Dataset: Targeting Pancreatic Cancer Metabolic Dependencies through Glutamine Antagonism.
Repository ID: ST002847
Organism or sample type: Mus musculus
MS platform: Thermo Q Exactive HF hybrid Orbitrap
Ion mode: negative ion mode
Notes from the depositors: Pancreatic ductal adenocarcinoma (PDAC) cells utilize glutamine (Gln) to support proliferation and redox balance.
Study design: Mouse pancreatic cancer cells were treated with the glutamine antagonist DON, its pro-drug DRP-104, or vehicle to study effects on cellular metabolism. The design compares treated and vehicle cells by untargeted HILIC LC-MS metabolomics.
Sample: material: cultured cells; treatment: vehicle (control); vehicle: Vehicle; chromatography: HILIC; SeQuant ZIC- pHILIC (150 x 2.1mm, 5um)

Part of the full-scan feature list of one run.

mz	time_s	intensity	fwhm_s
121.999	1481	2.1e5	14
78.077	1482	2.7e5	9
78.066	1482	2.5e5	7
78.054	1484	3.0e5	12
401.010	1486	6.8e5	25
122.002	1486	3.3e5	5
78.055	1486	3.2e5	9
121.982	1486	1.8e5	11
121.980	1488	4.3e5	11
272.921	1488	4.1e5	26
78.067	1488	2.7e5	7
121.958	1488	2.3e5	12
190.943	1488	2.3e5	29
78.077	1488	2.0e5	16
206.949	1490	5.1e6	35
228.870	1490	1.7e6	18
184.967	1490	1.7e6	47
228.996	1490	1.4e6	10
122.942	1490	9.2e5	19
334.787	1490	8.8e5	14
400.725	1490	8.2e5	11
121.979	1490	7.0e5	19
268.846	1490	6.4e5	9
294.813	1490	6.2e5	18
188.892	1490	5.7e5	16
526.827	1490	5.7e5	18
269.006	1490	5.1e5	12
294.997	1490	5.1e5	12
295.404	1490	4.6e5	22
122.002	1490	4.5e5	9
188.987	1490	4.4e5	12
78.067	1490	4.3e5	16
78.079	1490	3.9e5	7
354.891	1490	3.8e5	20
367.756	1490	3.0e5	14
347.770	1490	2.8e5	20
242.944	1490	2.5e5	23
368.012	1490	2.5e5	7
140.947	1490	1.8e5	14
400.867	1492	6.9e7	22
334.896	1492	6.6e7	23
294.903	1492	4.5e7	25
367.881	1492	2.4e7	18
100.984	1492	1.0e7	30
506.831	1492	9.6e6	18
140.977	1492	8.3e6	41
612.794	1492	7.3e6	17
166.956	1492	5.4e6	34
546.823	1492	5.0e6	20
202.952	1492	3.3e6	27
312.913	1492	3.0e6	26
162.921	1492	2.8e6	16
314.899	1492	2.3e6	18
559.812	1492	1.4e6	15
824.722	1492	1.3e6	17
368.382	1492	1.2e6	18
401.368	1492	1.2e6	18
579.808	1492	9.8e5	14
665.775	1492	8.2e5	14
632.790	1492	8.1e5	17
144.974	1492	8.1e5	19
188.891	1492	6.2e5	19
387.877	1492	5.0e5	18
930.685	1492	4.0e5	15
652.786	1492	3.7e5	17
347.766	1492	3.4e5	17
738.753	1492	3.2e5	14
420.863	1492	3.0e5	14
78.066	1492	3.0e5	7
440.690	1492	2.9e5	17
484.848	1492	2.9e5	18
162.959	1494	1.3e8	30
228.931	1494	1.0e8	27
268.924	1494	4.2e7	26
122.966	1494	4.0e7	31
188.938	1494	3.2e7	30
440.860	1494	2.4e7	22
347.885	1494	2.2e7	18
348.386	1494	1.4e6	17
453.848	1494	1.4e6	17
480.851	1494	1.2e6	18
400.720	1494	9.1e5	17
718.758	1494	7.3e5	15
121.977	1494	6.7e5	14
78.054	1494	5.0e5	7
685.773	1494	4.7e5	17
121.955	1494	3.8e5	9
78.077	1494	3.5e5	21
78.076	1494	3.4e5	7
335.397	1494	3.2e5	18
78.065	1494	3.2e5	7
487.910	1494	3.1e5	19
246.941	1494	3.1e5	25
82.973	1494	2.4e5	23
560.313	1494	2.2e5	16
96.987	1495	1.9e6	35
401.014	1495	8.8e5	15
121.978	1495	6.7e5	12
78.067	1495	3.7e5	7
78.056	1495	3.4e5	12
162.996	1497	2.8e6	13
80.011	1497	1.9e6	37
228.993	1497	1.9e6	13
122.991	1497	9.9e5	13
335.005	1497	9.4e5	21
269.003	1497	6.9e5	22
294.994	1497	6.8e5	22
188.985	1497	6.3e5	19
78.078	1497	4.3e5	6
368.008	1497	3.2e5	20
78.056	1497	3.1e5	8
441.026	1497	2.9e5	22
348.001	1497	2.9e5	20
101.002	1497	2.4e5	15
141.007	1497	1.8e5	37
162.922	1498	2.2e6	9
122.000	1498	4.5e5	16
121.956	1498	4.4e5	12
78.078	1498	3.7e5	12
78.055	1498	3.6e5	27
78.066	1498	2.9e5	18
145.982	1500	6.7e5	30
78.054	1500	3.7e5	9
335.008	1502	7.1e5	11
162.998	1503	1.8e6	7
188.892	1505	3.7e5	9
121.979	1505	3.5e5	8
228.994	1508	1.2e6	14
122.991	1508	6.8e5	13
162.922	1513	6.9e5	5
122.991	1515	2.3e5	6
114.935	1531	1.9e5	26
172.957	1541	8.4e5	32
154.946	1541	3.3e5	24
416.841	1544	1.8e5	10
244.905	1545	3.5e5	11
310.877	1545	2.0e5	13
204.913	1548	3.2e5	14
260.879	1554	2.5e5	14
220.887	1559	5.4e5	41
276.853	1561	2.2e5	36
138.940	1562	2.3e5	36
154.914	1564	2.3e5	19
116.958	1565	2.5e6	30
95.984	1565	1.1e6	28
72.969	1565	1.1e6	29
160.948	1565	6.7e5	30
236.861	1569	6.4e5	25
260.879	1587	2.3e5	19
204.913	1592	3.0e5	23
244.905	1595	2.6e5	29
